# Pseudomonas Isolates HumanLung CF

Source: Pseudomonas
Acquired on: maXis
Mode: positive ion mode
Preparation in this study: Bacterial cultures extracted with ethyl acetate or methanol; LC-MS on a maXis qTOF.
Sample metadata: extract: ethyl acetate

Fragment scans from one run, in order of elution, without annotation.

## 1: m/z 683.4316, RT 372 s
{"mass_to_charge": [136.0049,144.0778,202.0557,260.8532,271.1622,273.0330,274.2079,278.1360,297.8621,301.0055,306.9442,315.1940,337.1023,344.9060,383.1503,398.7478,419.2351,435.2197,445.5157,449.1978,517.2768,529.7134,597.7069,601.1509,601.2289,620.0344,621.0107,625.2921,644.8461,645.1705,645.3363,679.0797,679.4808,680.0703,680.4800,683.4321],
 "intensity": [3.3,3.4,3.1,2.5,3.0,3.7,3.0,3.2,2.4,3.1,2.6,3.5,2.7,2.8,3.5,3.1,3.1,2.4,3.3,2.6,3.0,2.6,2.5,3.1,2.6,3.4,2.5,2.6,4.2,2.9,2.7,2.6,2.9,3.2,4.4,100.0]}

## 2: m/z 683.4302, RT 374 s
{"mass_to_charge": [232.9460,253.1344,264.9403,283.2191,292.2128,297.2304,332.9033,371.0991,375.2501,406.0233,407.1506,416.2459,439.6678,461.4328,463.2382,477.0863,487.3054,522.1706,530.9365,539.7198,560.7629,586.7349,594.9080,615.5239,620.7575,623.0399,638.3546,651.9436,653.2651,679.4615,679.6911,679.8156,679.9453,680.4838,681.4662,683.4330],
 "intensity": [3.5,3.1,2.8,3.7,2.8,3.2,3.4,3.1,3.0,3.2,2.8,3.0,3.1,4.2,3.6,3.3,3.1,4.0,3.5,3.0,2.8,3.7,3.1,3.1,3.9,3.2,4.3,3.4,3.5,2.8,3.2,3.3,4.2,9.4,3.5,100.0]}

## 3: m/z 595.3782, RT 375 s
{"mass_to_charge": [112.1206,135.0044,141.1009,169.0816,201.0755,230.1199,239.1084,243.1154,247.2089,271.1524,286.1331,289.8167,301.1401,332.2250,333.1576,338.3674,340.8019,345.1203,350.1730,355.9114,371.1569,424.6954,435.7926,452.2772,481.0845,481.9577,509.2873,511.2848,518.3860,562.0362,574.4056,591.4581,592.4425,593.4969,593.8751,595.3821],
 "intensity": [3.3,4.3,3.1,3.0,3.3,4.0,3.3,2.6,3.4,2.8,3.4,2.7,2.9,2.8,2.8,2.9,2.6,2.9,2.6,3.7,3.0,3.2,2.9,3.0,3.3,3.2,3.2,2.7,3.3,2.9,2.9,3.3,3.1,2.7,3.1,100.0]}

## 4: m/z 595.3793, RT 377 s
{"mass_to_charge": [111.0467,133.9662,164.9191,200.1120,243.1188,244.1281,259.1198,269.1317,294.0118,315.1526,360.1659,362.7382,371.2531,432.1912,439.8563,468.8313,479.9248,490.4736,497.9043,508.4908,509.2780,512.9608,515.8528,522.8810,529.3741,549.2986,549.6951,550.1103,571.4616,575.4022,585.1080,586.2251,592.4387,592.9355,593.3425,595.3830],
 "intensity": [3.3,2.8,2.1,2.5,3.8,2.4,2.4,3.2,2.5,2.6,2.2,2.2,2.6,2.4,2.2,2.2,2.2,2.9,2.2,2.3,2.4,2.2,2.2,2.8,2.3,2.3,2.1,2.3,2.4,2.4,2.1,2.2,5.5,3.3,2.2,100.0]}

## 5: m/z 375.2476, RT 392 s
{"mass_to_charge": [118.9247,143.1124,159.8535,182.8914,190.8933,205.9064,208.1680,211.9021,221.0172,222.9321,226.1371,234.8300,253.8255,255.2317,266.0626,280.9373,288.9033,304.8427,308.9731,309.2057,315.1911,328.2338,329.2439,341.1147,349.9277,356.0583,372.2199,373.1033,373.1476,373.2186,373.2622,375.2502],
 "intensity": [7.1,4.5,5.0,4.1,6.8,4.4,4.1,4.7,4.1,4.6,4.7,7.4,5.9,8.2,4.4,4.5,4.6,4.6,4.0,10.3,9.4,4.3,5.7,6.8,4.9,5.0,5.8,4.1,4.6,4.4,10.2,100.0]}

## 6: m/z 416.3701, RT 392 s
{"mass_to_charge": [101.0587,129.0904,129.1196,129.9869,149.0203,165.1006,175.0004,177.0885,192.9882,201.1096,203.8701,206.9269,228.9914,246.2966,251.2328,263.7375,269.8830,270.2787,271.1559,272.1792,279.7446,286.2816,293.1278,303.1118,309.1725,312.9870,313.9628,314.2555,337.9654,349.7379,354.1723,372.3427,396.4235,397.3074,414.3949,416.3736],
 "intensity": [21.0,45.7,23.1,23.7,29.0,26.9,21.5,21.5,24.2,21.5,19.9,25.8,26.3,19.9,21.0,26.3,20.4,21.0,30.1,19.9,19.9,22.6,22.6,23.1,26.9,21.0,23.7,20.4,24.2,19.4,19.4,23.1,18.8,20.4,36.5,100.0]}

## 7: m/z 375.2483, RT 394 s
{"mass_to_charge": [106.9506,133.0834,144.0732,181.0851,187.0097,193.0822,197.9815,214.9921,221.2243,225.9666,228.2003,258.2091,271.9363,275.1547,278.9798,297.0252,302.9905,310.2225,313.2053,315.1948,315.2439,316.1913,317.1898,318.9498,319.9420,333.6558,361.1938,361.8900,370.4026,373.1110,373.1609,373.2263,375.2496],
 "intensity": [7.3,8.0,5.9,5.3,6.2,6.9,6.1,4.9,5.0,5.1,6.2,5.9,7.0,5.5,6.6,6.2,6.5,5.0,5.4,10.1,7.7,5.4,7.7,5.8,5.4,5.9,5.3,5.0,7.4,4.9,6.4,5.8,100.0]}

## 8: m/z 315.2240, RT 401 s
{"mass_to_charge": [110.0572,120.1058,147.0642,155.8837,170.8638,175.0951,177.9686,183.0610,184.8907,188.0723,211.1440,230.9854,233.0649,237.2173,272.1890,284.1545,284.9063,291.1192,296.2910,296.3271,297.2584,312.2623,313.1789,313.2287,313.3540,315.2242],
 "intensity": [4.9,6.3,4.6,7.4,5.0,6.6,5.7,6.3,6.0,4.9,6.5,4.8,6.2,7.0,6.5,6.0,5.0,4.6,6.1,9.1,6.7,6.0,5.4,16.8,12.7,100.0]}

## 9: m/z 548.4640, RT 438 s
{"mass_to_charge": [134.9997,161.1337,163.1122,178.0586,184.2039,213.1432,219.1738,220.1777,221.1795,233.9371,237.1618,237.2261,259.1688,270.2792,271.2767,274.9034,281.0035,289.3054,292.1925,297.0556,350.9254,367.2611,426.9165,440.9330,480.3689,510.6730,516.8107,536.9963,546.4152,546.4571,548.4669],
 "intensity": [11.1,8.1,9.4,13.4,10.0,7.9,60.8,20.5,7.7,10.0,9.4,8.1,10.0,57.4,10.2,8.1,8.3,12.8,10.4,10.2,7.7,7.5,8.5,7.9,8.5,7.5,10.9,9.2,8.1,12.6,100.0]}

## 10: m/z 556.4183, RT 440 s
{"mass_to_charge": [52.9462,119.0896,141.0892,151.0793,154.0978,164.9190,164.9650,169.0877,171.0771,195.1056,197.0858,213.1103,221.8668,238.2540,241.1208,256.2607,263.2400,268.2608,288.2920,291.2274,294.8379,297.1674,298.1714,299.8021,305.2902,313.2157,338.0091,440.9626,464.9919,486.3358,496.1520,497.0077,508.3968,513.3657,551.5343,556.4214],
 "intensity": [3.3,4.2,3.1,3.3,3.6,3.1,3.8,11.4,3.1,3.4,6.4,3.7,3.2,3.9,8.0,5.6,3.3,4.1,3.8,4.4,3.1,17.7,5.9,3.2,4.4,3.3,3.7,4.3,3.1,3.1,3.3,3.6,3.5,3.1,3.2,100.0]}

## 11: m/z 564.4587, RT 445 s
{"mass_to_charge": [119.0896,158.8512,166.8872,199.1112,213.1144,219.1750,220.1797,256.2575,304.7661,305.2109,311.0889,321.3134,322.8631,362.9298,394.3975,420.3034,426.9086,427.0032,433.2339,441.5352,449.2993,449.7887,453.8190,462.2330,463.8128,469.1413,479.2971,480.1033,490.3280,516.4312,517.4366,522.1985,527.5682,548.5106,561.3988,564.4600],
 "intensity": [4.4,4.3,3.4,3.8,3.5,65.6,15.5,3.1,5.1,7.1,3.7,3.3,3.2,3.3,3.7,3.1,4.4,3.3,3.9,3.5,4.0,3.7,3.5,4.0,3.2,3.6,3.5,3.9,3.1,3.2,3.4,4.0,4.1,3.6,4.4,100.0]}

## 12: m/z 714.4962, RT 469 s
{"mass_to_charge": [111.1160,113.0962,123.1139,133.9548,135.1191,163.1456,164.0108,173.0268,180.0398,239.2411,247.2500,265.2571,282.2798,285.2827,294.2236,308.2903,313.2799,339.2909,349.1467,352.8108,403.1548,408.1519,421.1813,426.8022,462.3062,479.8293,480.3068,557.9080,565.7744,574.4952,577.5172,577.6246,578.5219,590.6514,711.4502,714.5054],
 "intensity": [10.9,11.3,10.1,9.7,9.5,8.7,9.1,9.9,10.1,9.7,10.5,9.7,15.3,12.5,9.5,8.9,9.3,8.3,10.1,11.5,9.7,8.7,8.7,8.9,9.3,8.7,9.5,10.1,8.5,9.9,100.0,8.9,38.7,8.7,15.5,20.8]}

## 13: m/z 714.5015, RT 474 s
{"mass_to_charge": [95.0881,109.1003,135.1153,137.1302,163.1656,164.0108,167.1415,226.9542,239.2368,248.2203,271.2178,283.2760,308.2980,313.9905,339.2920,358.9619,368.6732,397.0410,415.2196,437.8383,480.6916,525.3490,560.1224,575.4940,577.2935,577.3425,577.4532,577.5176,578.5247,578.5897,634.8506,667.6897,711.3297,711.3669,711.4114,714.5041],
 "intensity": [9.8,5.9,7.3,7.3,6.5,6.7,6.2,6.2,10.7,7.6,7.3,7.1,5.7,7.0,11.8,6.4,6.7,6.1,8.8,6.5,9.8,8.2,6.1,7.6,8.8,5.7,6.5,100.0,44.5,6.4,6.5,5.9,6.4,5.7,7.3,8.3]}

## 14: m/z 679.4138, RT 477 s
{"mass_to_charge": [121.0647,137.0603,163.1554,175.1053,211.1465,219.1689,238.9821,247.1987,278.7865,299.1957,301.1779,325.2086,379.2421,404.8174,404.9055,413.9313,416.1850,428.1834,466.7950,477.2210,525.3535,531.7849,535.4724,536.4721,558.4755,564.8837,636.2549,655.1022,661.4542,662.4354,675.5322,677.4780,679.4174],
 "intensity": [10.3,10.6,9.3,9.1,6.9,6.5,9.9,6.5,8.4,7.5,15.7,7.6,7.6,6.9,7.8,7.8,7.5,6.5,7.1,6.5,6.9,6.5,24.3,6.7,6.5,8.6,8.4,8.6,4.5,8.2,6.7,15.7,100.0]}

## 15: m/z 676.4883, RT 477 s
{"mass_to_charge": [68.9147,116.8571,135.0020,150.1393,161.0806,184.0985,199.1446,212.2117,225.2190,226.9542,257.0972,267.0431,288.2098,323.1880,361.1591,370.2602,378.3365,379.3428,395.2154,401.2385,433.1795,434.1781,471.2288,474.9029,490.2613,495.2477,499.1962,535.4700,536.4669,542.9648,601.3790,612.8168,640.4021,652.0452,664.0187,673.3767],
 "intensity": [45.0,32.1,32.1,42.7,34.4,51.1,32.1,47.3,31.3,38.2,35.1,37.4,35.9,91.6,37.4,32.1,32.8,39.7,32.1,32.8,35.1,32.1,40.5,36.6,38.2,38.2,31.3,100.0,57.3,38.2,51.9,32.1,38.2,38.9,38.9,32.8]}

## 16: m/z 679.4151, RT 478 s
{"mass_to_charge": [121.0648,133.9823,173.0736,265.9650,273.0824,297.1244,323.1884,324.1764,324.2552,345.1611,359.2148,376.9715,380.8832,414.3893,446.7892,475.0812,505.0015,512.2482,535.4659,546.3113,546.5040,553.2598,596.7548,602.3908,609.3893,618.6432,626.8555,632.4572,660.3586,661.4514,670.4488,671.1599,675.4657,677.4796,677.7066,679.4176],
 "intensity": [4.0,4.1,4.2,5.7,3.5,3.7,4.5,4.2,3.8,3.8,4.1,3.3,3.3,3.7,4.0,3.8,3.6,3.5,15.3,6.2,3.6,3.4,3.4,3.4,3.5,3.6,3.7,4.1,3.8,4.0,5.4,4.7,3.6,10.0,3.5,100.0]}

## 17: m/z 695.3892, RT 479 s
{"mass_to_charge": [95.0889,110.0988,124.0183,137.1373,156.9835,223.8418,282.2834,283.2873,363.1700,365.1228,413.7535,430.9343,438.3050,487.9340,492.8467,524.4878,549.6293,551.5007,552.2538,552.5043,553.5119,554.5127,555.8459,558.4524,566.8909,574.1716,592.7847,596.9824,643.3112,678.4318,685.5241,690.9734,692.5206,692.6062,693.5222,695.3952],
 "intensity": [4.9,4.6,4.6,5.6,5.2,4.6,3.9,3.9,4.9,4.5,4.3,4.2,4.3,4.1,4.7,4.2,4.3,56.2,4.1,23.2,9.1,5.3,4.2,4.6,4.2,4.6,4.7,4.5,5.2,4.8,4.5,4.8,5.6,5.2,11.3,100.0]}

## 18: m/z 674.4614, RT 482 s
{"mass_to_charge": [125.0241,135.0784,151.1456,199.1729,219.1705,239.2254,267.1213,268.9389,285.2453,291.2309,291.9778,319.2302,348.1913,380.2582,489.2581,512.7841,527.3085,535.4598,536.1622,536.2774,536.4720,537.4700,545.3084,546.3084,547.3227,551.4312,577.5137,587.0095,601.3607,641.0724,671.4072,672.3947],
 "intensity": [34.3,27.6,28.4,38.8,20.2,26.1,38.1,36.6,32.1,26.9,23.9,29.9,40.3,42.5,29.1,36.6,44.0,77.6,26.1,34.3,82.8,23.9,58.9,82.1,53.7,42.5,27.6,27.6,100.0,26.9,66.4,26.9]}

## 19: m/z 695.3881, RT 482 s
{"mass_to_charge": [46.9407,61.9702,136.9347,158.9715,168.0999,221.2210,226.9423,274.9959,282.2794,286.0927,286.9043,293.9296,312.3112,314.2839,365.1252,385.8734,414.9523,422.9341,429.6919,437.2892,454.2808,475.1287,519.3242,536.4847,550.5111,551.5042,552.5043,553.2570,553.5154,574.3145,579.7007,589.6159,692.5283,693.4771,693.5145,695.3923],
 "intensity": [4.7,4.7,5.3,5.5,5.2,6.3,5.7,6.2,4.6,5.0,4.9,5.5,7.4,5.6,5.7,4.8,5.0,5.0,5.3,4.9,4.6,5.9,6.2,6.4,5.0,58.4,18.4,5.4,10.3,5.5,5.0,4.6,8.1,5.3,11.5,100.0]}

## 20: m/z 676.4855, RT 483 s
{"mass_to_charge": [135.1177,167.1035,195.9846,212.2090,219.1749,220.9370,235.2354,259.1913,267.1163,268.1237,301.1711,305.1620,321.2454,323.1873,324.2551,326.2142,349.1870,365.1404,370.3523,464.8414,466.4815,471.2527,479.2489,489.2502,509.2757,535.4716,545.3107,563.7875,584.6358,599.3307,601.3539,606.2252,617.6684,618.8458,646.3374,673.6069],
 "intensity": [49.0,50.0,35.6,39.4,45.2,45.2,35.6,50.0,36.5,73.1,35.6,36.5,36.5,41.4,37.5,48.1,44.2,55.8,47.1,36.5,35.6,39.4,57.7,35.6,36.5,64.4,100.0,41.4,50.0,44.2,40.4,44.2,39.4,36.5,55.8,38.5]}

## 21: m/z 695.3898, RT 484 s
{"mass_to_charge": [95.0851,112.1206,123.1248,124.1159,158.9691,162.0342,226.8765,239.2388,282.2805,303.1877,312.1602,315.2825,349.3211,394.3106,406.7337,429.2633,437.2728,441.3220,446.0620,454.2811,507.2172,526.0977,551.5001,552.5021,553.5070,555.2852,560.8862,574.8157,605.5106,645.4377,692.5172,692.6066,693.3870,693.4998,693.5204,695.3932],
 "intensity": [7.2,7.7,7.7,6.5,6.9,6.3,7.8,6.8,9.2,6.9,7.7,6.3,7.1,7.1,8.2,7.8,7.1,7.1,6.3,8.5,6.3,8.5,100.0,22.8,29.5,6.8,8.2,7.7,6.6,6.9,16.0,10.6,10.9,9.8,12.5,98.9]}

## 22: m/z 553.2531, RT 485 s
{"mass_to_charge": [129.0880,158.9593,165.0955,225.1091,263.1370,273.8494,281.1709,303.1400,309.1692,309.9884,313.2759,322.7062,348.2179,350.9633,354.8618,357.0273,371.2374,381.1479,392.0820,419.1735,420.1978,423.7536,485.3496,491.1396,505.7894,524.7028,528.2683,533.2817,541.4095,550.6302,551.3191,551.3563,551.4547,551.4923,551.5677,553.2560],
 "intensity": [3.6,4.6,3.5,3.5,3.4,3.0,3.0,3.8,5.3,3.5,3.1,3.8,3.0,3.0,3.0,4.1,2.5,3.0,3.8,3.2,2.8,3.2,3.5,3.7,3.1,3.2,4.5,2.7,3.1,5.2,4.4,12.8,2.8,6.4,3.8,100.0]}

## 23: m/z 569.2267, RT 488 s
{"mass_to_charge": [90.1001,97.0626,169.0898,170.0923,171.0928,213.1871,230.8892,249.1871,252.1609,258.9130,258.9514,261.2843,265.1644,269.2428,296.9464,297.1624,298.3118,299.3109,318.2112,356.8096,407.7298,420.1284,428.2831,439.9859,441.0925,481.2248,485.1734,508.8276,523.2088,526.9245,538.8661,566.3564,567.2944,567.3707,569.2272],
 "intensity": [5.1,5.0,10.2,6.5,5.5,4.7,6.3,6.3,5.0,5.6,6.8,5.6,5.6,4.3,5.5,5.2,27.7,10.4,5.7,6.2,5.5,7.4,5.0,7.3,5.0,5.1,4.3,4.8,4.7,4.5,5.8,5.2,5.5,3.7,100.0]}

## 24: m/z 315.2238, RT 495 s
{"mass_to_charge": [98.1123,131.1397,145.1018,181.1549,213.0886,253.1131,273.2277,277.2083,297.1902,300.9510,309.1974,313.2077,313.2797,313.3501,315.2257],
 "intensity": [7.5,5.7,5.4,6.0,5.0,5.3,6.5,6.7,4.9,6.7,6.1,10.7,6.1,5.4,100.0]}

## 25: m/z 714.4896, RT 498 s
{"mass_to_charge": [109.0983,127.1132,133.0859,149.1359,151.1435,164.0088,178.1176,224.9541,239.2356,239.2660,265.1259,265.2548,282.2852,308.2902,313.2738,339.3022,407.2162,437.2986,453.3580,463.5181,496.2727,547.4684,553.2556,573.7250,575.4974,576.1628,576.5067,577.5178,578.5184,608.8162,711.3160,711.4453,711.9795,712.4272,714.4906],
 "intensity": [7.8,4.1,4.7,4.8,4.0,5.2,4.1,4.2,9.4,6.1,5.4,17.5,8.2,7.7,7.9,4.0,4.2,4.9,4.8,4.2,4.0,6.8,7.8,4.7,9.0,6.8,8.4,100.0,25.3,4.8,4.0,5.2,4.1,4.2,9.7]}

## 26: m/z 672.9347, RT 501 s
{"mass_to_charge": [67.9832,113.1323,177.1179,179.1280,211.2108,220.1782,226.9489,260.1698,267.1249,366.2752,388.8662,412.3312,421.2289,455.3238,471.2499,486.3675,489.2397,490.2321,499.3712,514.2777,527.2973,535.4745,545.3146,553.2591,581.2321,601.3874,627.9134,639.3875,655.5118,661.4342,661.9204,669.9566,670.4537,670.9606,671.3857,672.9339],
 "intensity": [10.2,9.9,9.5,12.5,20.1,10.2,9.9,11.1,17.8,11.5,12.2,9.5,10.4,12.5,10.9,9.5,10.9,14.6,10.6,9.2,15.2,20.3,16.4,24.0,15.5,19.4,12.5,11.5,12.0,9.5,10.4,18.5,28.2,18.7,12.9,100.0]}

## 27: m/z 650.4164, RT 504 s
{"mass_to_charge": [128.1540,221.1373,259.1652,280.1947,287.1712,290.2345,293.1841,295.1907,305.2917,321.8888,323.2431,377.2122,378.3066,437.7735,485.2891,492.7865,493.3830,581.2305,584.4022,584.8977,587.4171,592.8933,610.4821,612.2186,637.3027,638.3069,639.4258,640.5156,646.5016,647.1198,647.3666,647.4032,647.9386,648.3646,648.4449,650.4224],
 "intensity": [12.9,11.7,16.8,14.6,13.9,14.2,17.5,12.6,12.0,13.9,13.9,14.6,13.9,11.7,12.9,16.8,12.3,23.0,16.5,16.2,12.6,11.7,20.4,11.3,43.7,11.3,20.4,11.3,12.0,13.6,15.2,14.6,52.7,14.2,40.1,100.0]}

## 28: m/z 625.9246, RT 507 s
{"mass_to_charge": [164.1031,166.0895,219.1230,288.9280,300.2445,301.1347,304.8369,308.1460,329.8410,364.2949,427.3052,431.1635,452.3048,485.2766,486.8602,503.3373,515.8096,516.2888,537.2757,543.1672,567.3011,572.3069,578.8800,606.3947,607.5025,614.9301,615.4434,617.4089,618.4384,623.0483,623.9635,624.3800,625.9238],
 "intensity": [21.6,27.6,24.9,21.1,23.8,21.6,25.4,20.5,21.1,35.7,21.6,22.2,26.0,27.6,20.5,31.3,21.1,23.8,24.9,21.1,24.9,23.8,21.1,19.5,21.6,22.7,21.6,26.5,20.0,21.6,28.6,50.3,100.0]}

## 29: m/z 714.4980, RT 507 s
{"mass_to_charge": [97.1041,109.1011,121.1042,135.1160,151.1512,164.0123,171.1741,179.1817,179.9416,226.9465,227.9457,239.2304,247.2383,266.2583,282.2787,301.2106,313.2767,339.2842,358.8545,371.2584,397.2176,427.2476,437.1873,462.3042,489.2293,551.5228,554.2829,575.5081,577.2583,577.3818,577.5166,578.5215,625.7081,655.2943,665.0276,714.4989],
 "intensity": [5.9,5.4,19.9,4.9,5.8,7.4,6.4,4.6,4.5,4.9,5.1,5.0,4.9,5.3,9.5,6.5,4.6,4.6,6.7,5.0,5.9,4.5,5.8,4.8,4.6,5.1,6.1,5.4,4.9,5.1,100.0,18.0,4.5,4.6,6.3,9.0]}

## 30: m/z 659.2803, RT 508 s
{"mass_to_charge": [186.2223,204.1808,252.8829,269.1331,294.9146,301.2075,310.8906,332.9454,377.2363,402.0347,403.2764,417.0813,422.0492,448.3028,452.1318,477.7416,478.7990,517.3613,518.8468,545.3123,553.2568,554.1430,554.2581,555.2558,573.4077,591.5294,595.9218,628.4035,628.8981,628.9430,629.9138,636.5453,650.4400,656.3446,656.9208,659.2839],
 "intensity": [8.2,10.5,8.6,7.4,9.2,8.8,8.0,7.8,8.0,7.8,7.4,7.4,7.6,7.8,10.0,8.2,8.4,9.6,8.4,9.0,31.1,9.2,11.9,10.2,7.8,7.8,9.4,21.1,10.5,10.4,7.6,8.0,11.7,10.0,8.8,100.0]}

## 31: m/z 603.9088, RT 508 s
{"mass_to_charge": [103.9254,117.0903,125.1292,144.0763,166.0102,166.0922,177.1092,210.1199,232.1284,234.8342,243.1541,253.0696,277.1729,297.2221,301.1419,345.2444,357.3400,364.2801,365.2111,377.1436,397.2696,401.9429,408.2903,461.7522,494.2995,494.8344,533.2118,538.9147,560.2344,576.8288,593.4715,595.3994,595.9120,596.3978,600.4132,601.4570],
 "intensity": [56.0,42.0,39.0,92.0,52.0,51.0,44.0,49.0,55.0,50.0,63.0,38.0,76.0,43.0,41.0,60.0,60.0,50.0,54.0,47.0,42.0,100.0,53.0,46.0,47.0,48.0,49.0,39.0,44.0,39.0,51.0,48.0,58.0,44.0,44.0,47.0]}

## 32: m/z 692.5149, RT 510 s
{"mass_to_charge": [109.1018,126.1330,137.1265,151.1514,165.1679,207.8764,219.0821,226.9562,239.2369,240.2404,296.9101,315.0194,354.8859,420.0285,429.1091,438.7119,454.3107,486.4483,491.1551,547.4808,550.4854,551.5038,551.5825,552.5100,553.5036,564.3959,597.4869,628.4194,643.6634,688.4122,688.5114,689.2895,689.4763,690.6379,690.8209,692.5212],
 "intensity": [6.0,5.5,5.6,6.0,6.7,5.3,5.5,5.9,10.4,5.1,7.1,5.4,5.5,6.4,6.8,5.1,6.5,6.2,5.6,5.1,5.3,100.0,8.3,38.3,15.8,5.3,5.8,5.4,6.7,7.2,5.5,5.4,7.3,6.3,6.7,24.1]}

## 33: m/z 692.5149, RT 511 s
{"mass_to_charge": [137.1403,205.1570,221.2222,239.2430,245.2246,282.2819,298.3171,304.8960,313.2722,315.0085,327.9251,330.9116,346.9468,352.9092,397.3565,436.2752,442.6877,455.2781,479.7307,521.4647,525.1787,538.8405,547.4686,548.4829,549.0818,551.5022,551.5744,552.5035,553.5175,556.8712,597.1264,637.3207,672.9220,690.4175,690.7521,692.5123],
 "intensity": [6.1,4.7,5.5,5.8,5.2,7.6,5.2,4.7,10.0,5.5,4.9,4.8,5.4,4.8,4.6,4.6,4.8,5.5,4.8,5.6,8.2,6.4,5.2,5.1,5.2,100.0,9.9,26.8,15.2,4.7,4.7,4.7,4.9,4.9,5.8,31.2]}

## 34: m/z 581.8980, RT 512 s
{"mass_to_charge": [133.0888,155.1772,176.9120,182.0000,230.1561,230.2225,245.1094,254.1468,259.1383,271.0818,274.1732,276.1568,324.2175,329.2453,333.1922,340.2935,344.2739,357.2321,377.2285,395.2337,422.2401,458.8025,479.0775,483.7661,523.6025,544.6572,551.8736,557.4310,573.3820,573.8926,574.3798,574.8950,579.3514,579.4087,579.9359,580.3625],
 "intensity": [26.4,31.6,29.3,27.6,38.5,27.6,27.0,39.1,29.3,25.9,34.5,28.7,37.3,26.4,30.5,25.9,27.0,29.9,25.9,36.8,25.9,32.2,28.7,25.3,28.1,29.3,29.9,28.7,67.8,100.0,32.2,29.9,37.9,26.4,62.1,25.9]}

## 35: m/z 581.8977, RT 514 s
{"mass_to_charge": [133.0886,157.0828,177.1237,179.1206,188.1004,225.1697,254.1471,283.2878,298.1626,310.1787,320.1783,333.1958,362.0013,380.9745,386.2196,419.2293,420.1994,440.8813,461.2625,462.3294,463.2668,478.3200,482.2574,540.1484,563.4080,570.9187,573.3896,573.8972,574.3989,578.5166,578.9282,579.3522,579.9078,580.3447],
 "intensity": [29.8,29.1,28.4,34.7,36.2,30.5,31.2,32.6,33.3,36.9,37.6,34.0,34.0,33.3,34.7,29.8,28.4,33.3,29.8,29.8,29.1,28.4,32.6,32.6,40.4,33.3,100.0,37.6,37.6,31.2,29.1,48.9,36.2,28.4]}

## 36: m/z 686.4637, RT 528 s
{"mass_to_charge": [120.9641,135.0031,145.8612,146.0030,164.0096,207.0369,211.2162,280.2691,313.2722,385.1302,390.2505,414.2910,415.2198,452.2971,458.2580,477.7597,500.2634,516.2901,519.2556,523.4725,525.4718,525.5266,530.7162,545.4531,547.4697,549.4835,554.8795,564.4958,588.0706,617.4902,643.4152,652.1369,683.4307,683.5198,684.4335,686.4711],
 "intensity": [20.3,9.8,8.1,7.5,21.0,10.3,15.4,9.2,9.4,6.8,6.9,10.3,10.5,8.6,9.2,7.1,8.3,8.1,6.9,7.1,7.1,6.9,7.1,7.1,15.2,8.4,7.1,7.1,6.9,8.8,6.9,7.1,34.7,6.9,18.8,100.0]}

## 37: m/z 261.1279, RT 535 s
{"mass_to_charge": [125.0761,136.0685,146.0582,147.0674,148.0729,150.8141,160.0733,175.0648,184.1107,188.0706,198.0974,208.1433,210.1489,211.0295,217.0080,234.1458,245.2873,259.1118,261.1313],
 "intensity": [7.0,7.4,8.5,15.0,10.7,8.5,8.7,11.4,7.2,8.1,8.1,6.9,8.0,9.4,9.9,6.7,7.4,13.9,100.0]}

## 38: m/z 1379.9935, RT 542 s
{"mass_to_charge": [135.1139,191.9981,254.2515,257.3096,287.2398,311.2556,313.2773,395.6889,412.2236,523.4807,524.4675,525.4711,549.4857,550.4888,551.4935,552.5118,554.2509,572.4553,577.5159,578.5283,686.4657,687.4571,690.4991,691.5153,692.5190,712.4764,713.4796,714.4990,734.4404,812.3201,842.7916,845.4391,1023.3588,1093.9381,1175.7982,1339.2760],
 "intensity": [8.4,8.6,9.1,10.0,9.1,8.4,9.8,9.8,8.9,18.4,9.1,9.3,100.0,58.7,13.7,16.8,8.4,9.5,20.0,14.2,11.7,10.0,12.9,14.0,10.0,18.4,8.6,9.8,10.4,9.8,9.5,8.6,10.0,9.1,10.0,9.1]}

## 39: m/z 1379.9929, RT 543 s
{"mass_to_charge": [95.0855,129.9875,164.0077,239.2420,254.2578,299.7243,311.2484,386.4660,396.2112,435.3341,452.2712,463.2025,480.3237,523.4804,524.4541,527.2692,548.4061,549.4879,550.2849,550.4907,551.4976,577.5257,590.4891,688.4742,690.5030,692.5233,712.4868,713.4874,734.4395,734.5023,760.4815,791.4789,812.4839,885.1821,1376.9646,1379.9813],
 "intensity": [6.4,6.1,5.8,8.3,8.1,8.7,5.5,5.4,5.8,5.8,6.8,7.4,7.7,12.8,6.8,5.7,5.2,100.0,5.2,60.6,8.3,10.2,6.8,5.2,15.8,5.4,13.5,5.8,7.4,10.6,5.5,5.2,5.2,5.8,9.2,14.1]}

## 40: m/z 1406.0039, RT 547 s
{"mass_to_charge": [118.9814,164.0086,209.0422,265.2526,280.2581,282.2970,311.2638,339.2917,425.3616,436.4467,468.8844,548.4705,549.4863,550.4909,551.5086,575.5010,576.5023,576.9184,577.5099,578.5186,580.5178,611.2888,664.4679,670.4325,671.4716,680.9917,690.5120,691.5132,712.4887,713.4860,716.5148,717.5217,734.4715,788.8770,842.6743,1403.9653],
 "intensity": [8.6,14.1,9.0,6.6,9.3,7.5,8.1,7.5,7.5,6.8,7.1,7.1,100.0,32.5,15.8,58.2,31.8,9.5,33.2,8.0,7.0,6.8,6.8,12.6,7.6,8.5,7.6,9.8,39.0,16.9,21.7,13.4,11.3,7.0,7.6,13.8]}
